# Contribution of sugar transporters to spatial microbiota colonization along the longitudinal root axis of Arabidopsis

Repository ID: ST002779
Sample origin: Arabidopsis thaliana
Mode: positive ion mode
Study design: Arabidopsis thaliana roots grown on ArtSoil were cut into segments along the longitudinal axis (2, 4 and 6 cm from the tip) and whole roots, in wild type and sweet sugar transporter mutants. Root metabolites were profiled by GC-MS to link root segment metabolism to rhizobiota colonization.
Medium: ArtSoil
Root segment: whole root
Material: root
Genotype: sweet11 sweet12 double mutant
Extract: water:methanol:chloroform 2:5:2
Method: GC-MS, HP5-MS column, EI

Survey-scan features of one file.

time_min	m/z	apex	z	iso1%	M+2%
15.55	331.1	8.8e3	1	32	-
15.55	435.2	8.8e3	1	38	26
15.55	423.2	2.8e3	1	42	-
15.55	405.1	2.5e3	-	-	-
15.55	175.0	2.4e3	-	-	-
15.55	379.1	2.1e3	1	38	-
15.57	297.1	6.9e3	1	29	-
15.58	221.1	9.6e3	1	26	17
15.58	295.0	4.5e3	1	34	-
15.58	369.1	2.5e3	1	39	-
15.59	281.0	4.1e3	-	-	-
15.60	140.0	1.0e4	-	-	-
15.61	246.1	2.6e3	-	-	-
15.63	121.1	5.6e3	-	-	-
15.63	134.0	1.9e4	-	-	-
15.63	72.1	1.5e4	-	-	-
15.63	84.1	1.3e4	-	-	-
15.63	71.1	1.2e4	-	-	-
15.63	105.0	1.2e4	-	-	-
15.63	109.1	1.1e4	-	-	-
15.63	227.1	1.1e4	1	23	-
15.63	85.1	1.1e4	-	-	-
15.63	188.1	9.1e3	-	-	-
15.63	70.1	8.9e3	-	-	-
15.63	112.1	8.3e3	-	-	-
15.63	135.0	7.1e3	-	-	-
15.63	195.1	6.5e3	-	-	-
15.63	115.0	6.1e3	-	-	-
15.63	93.0	6.1e3	-	-	-
15.63	107.0	6.0e3	-	-	-
15.63	96.1	5.4e3	-	-	-
15.63	230.1	5.2e3	-	-	-
15.63	125.1	4.8e3	-	-	-
15.63	82.1	4.7e3	-	-	-
15.63	68.1	4.4e3	-	-	-
15.63	86.1	4.2e3	-	-	-
15.63	123.1	3.9e3	-	-	-
15.63	113.0	3.5e3	-	-	-
15.63	110.1	2.9e3	-	-	-
15.63	141.0	2.7e3	-	-	-
